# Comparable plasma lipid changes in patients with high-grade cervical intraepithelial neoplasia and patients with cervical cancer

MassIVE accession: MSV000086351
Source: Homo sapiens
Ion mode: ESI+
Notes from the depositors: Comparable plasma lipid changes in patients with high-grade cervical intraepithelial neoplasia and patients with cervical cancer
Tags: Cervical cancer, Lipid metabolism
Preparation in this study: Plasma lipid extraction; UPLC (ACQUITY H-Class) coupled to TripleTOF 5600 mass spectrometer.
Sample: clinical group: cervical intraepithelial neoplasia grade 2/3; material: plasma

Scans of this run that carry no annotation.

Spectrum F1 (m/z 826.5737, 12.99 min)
811.640 -> 10.1
811.657 -> 12.6
811.669 -> 12.6
811.701 -> 10.1
826.566 -> 60.6
826.574 -> 100.0
826.586 -> 96.5

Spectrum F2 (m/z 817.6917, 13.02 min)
759.631 -> 89.8
759.646 -> 77.8
759.654 -> 57.2
759.662 -> 41.1
759.670 -> 27.8
811.673 -> 19.8
817.682 -> 100.0
817.690 -> 74.9
817.698 -> 57.0

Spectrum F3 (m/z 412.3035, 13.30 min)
59.069 -> 5.4
88.118 -> 5.4
190.096 -> 5.4
243.127 -> 5.4
248.098 -> 5.4
257.136 -> 5.4
325.192 -> 5.4
335.171 -> 5.4
335.191 -> 5.4
349.979 -> 5.4
353.081 -> 5.4
371.210 -> 5.4
412.302 -> 100.0

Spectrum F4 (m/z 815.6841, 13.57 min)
184.073 -> 10.6
815.675 -> 87.2
815.683 -> 67.0
815.695 -> 100.0

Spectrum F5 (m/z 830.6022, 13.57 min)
104.112 -> 3.1
385.267 -> 6.2
446.351 -> 6.2
772.598 -> 6.2
830.600 -> 100.0

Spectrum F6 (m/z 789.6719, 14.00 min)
184.071 -> 2.1
789.661 -> 75.0
789.673 -> 100.0

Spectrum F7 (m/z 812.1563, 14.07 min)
787.654 -> 18.1
788.662 -> 31.4
809.647 -> 31.4
810.620 -> 22.6
810.652 -> 22.6
812.145 -> 72.6
812.153 -> 100.0
812.161 -> 54.4

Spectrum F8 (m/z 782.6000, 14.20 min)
135.116 -> 4.6
420.328 -> 9.2
602.601 -> 9.2
724.464 -> 4.6
724.609 -> 4.6
782.592 -> 100.0
782.604 -> 67.3
782.611 -> 70.9

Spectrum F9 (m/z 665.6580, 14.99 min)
647.625 -> 29.9
647.636 -> 29.9
647.643 -> 65.2
647.654 -> 50.0
647.661 -> 54.9
647.683 -> 20.1
665.659 -> 100.0
665.666 -> 60.3

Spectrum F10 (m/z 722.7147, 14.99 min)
59.062 -> 12.5
59.069 -> 9.4
722.714 -> 100.0

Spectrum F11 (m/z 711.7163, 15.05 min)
711.433 -> 10.9
711.482 -> 16.8
711.497 -> 16.8
711.520 -> 16.8
711.561 -> 16.8
711.572 -> 22.3
711.591 -> 16.8
711.606 -> 22.3
711.633 -> 22.3
711.648 -> 27.7
711.667 -> 22.3
711.697 -> 27.7
711.708 -> 100.0
711.734 -> 16.8
711.742 -> 22.3
712.187 -> 5.4

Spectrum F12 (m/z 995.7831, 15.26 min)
119.086 -> 2.1
649.521 -> 6.5
874.699 -> 6.5
995.775 -> 92.0
995.784 -> 91.2
995.793 -> 100.0

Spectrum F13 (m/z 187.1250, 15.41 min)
60.082 -> 9.8
88.026 -> 9.8
127.950 -> 9.8
127.960 -> 15.2
145.094 -> 9.8
145.101 -> 15.2
169.962 -> 34.8
169.967 -> 40.2
187.123 -> 100.0
187.127 -> 60.3

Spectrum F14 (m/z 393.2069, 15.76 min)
59.062 -> 8.2
149.016 -> 8.2
150.025 -> 12.7
151.022 -> 12.7
167.033 -> 8.2
168.033 -> 8.2
169.040 -> 8.2
281.164 -> 8.2
393.205 -> 100.0
393.211 -> 41.6

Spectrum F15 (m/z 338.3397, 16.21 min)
59.062 -> 100.0
59.068 -> 100.0
60.066 -> 17.9
60.079 -> 17.9
321.320 -> 17.9
338.339 -> 82.1

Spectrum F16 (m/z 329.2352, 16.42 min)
98.978 -> 50.0
98.984 -> 50.0
174.988 -> 62.2
174.992 -> 100.0
176.990 -> 37.8
246.981 -> 24.4
250.994 -> 37.8
252.991 -> 74.3
252.997 -> 74.3
253.011 -> 50.0
329.232 -> 86.6
329.237 -> 100.0

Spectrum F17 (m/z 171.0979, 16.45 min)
55.064 -> 12.2
58.068 -> 12.2
72.047 -> 24.4
89.074 -> 24.4
93.061 -> 24.4
110.946 -> 12.2
171.101 -> 100.0

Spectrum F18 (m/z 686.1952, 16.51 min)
391.281 -> 11.8
581.898 -> 8.2
686.193 -> 100.0
686.204 -> 88.2

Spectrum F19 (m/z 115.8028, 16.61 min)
72.086 -> 4.3
74.099 -> 100.0

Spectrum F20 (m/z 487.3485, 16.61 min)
429.262 -> 72.7
429.271 -> 59.7
429.277 -> 66.2
487.347 -> 92.2
487.353 -> 100.0

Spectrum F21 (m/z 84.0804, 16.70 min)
84.045 -> 5.1
84.076 -> 31.8
84.080 -> 100.0
84.084 -> 58.4
84.086 -> 79.0

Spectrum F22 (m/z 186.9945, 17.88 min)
104.989 -> 71.9
104.992 -> 100.0
104.995 -> 51.7
105.030 -> 33.8
145.098 -> 13.6
169.968 -> 13.6
186.994 -> 77.8

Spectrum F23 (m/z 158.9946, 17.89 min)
54.986 -> 10.3
98.972 -> 78.9
98.974 -> 57.7
98.977 -> 100.0
98.981 -> 52.6
158.992 -> 26.3
158.996 -> 21.1

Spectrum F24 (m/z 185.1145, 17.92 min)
57.068 -> 5.4
81.043 -> 22.3
81.051 -> 10.9
185.115 -> 100.0

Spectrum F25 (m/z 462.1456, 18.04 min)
341.011 -> 21.1
341.019 -> 21.1
429.074 -> 21.1
429.098 -> 21.1
429.104 -> 16.0
445.105 -> 42.3
445.111 -> 63.4
445.119 -> 73.7
445.128 -> 100.0
445.143 -> 21.1
462.142 -> 63.4
462.151 -> 78.9

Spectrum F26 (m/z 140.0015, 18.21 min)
54.986 -> 5.4
58.066 -> 10.9
81.054 -> 5.4
82.063 -> 5.4
94.042 -> 5.4
96.067 -> 5.4
96.994 -> 10.9
97.077 -> 5.4
98.971 -> 50.0
98.978 -> 100.0
98.984 -> 22.3
140.000 -> 38.6

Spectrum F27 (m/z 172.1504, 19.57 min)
59.077 -> 10.3
74.063 -> 10.3
84.079 -> 10.3
127.084 -> 15.4
130.050 -> 10.3
172.148 -> 35.9
172.152 -> 100.0

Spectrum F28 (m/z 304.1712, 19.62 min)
111.116 -> 30.8
113.054 -> 26.1
113.059 -> 56.9
113.062 -> 73.8
113.065 -> 21.5
199.165 -> 26.1
199.171 -> 41.5
199.175 -> 21.5
287.148 -> 26.1
287.224 -> 26.1
304.169 -> 63.1
304.174 -> 100.0
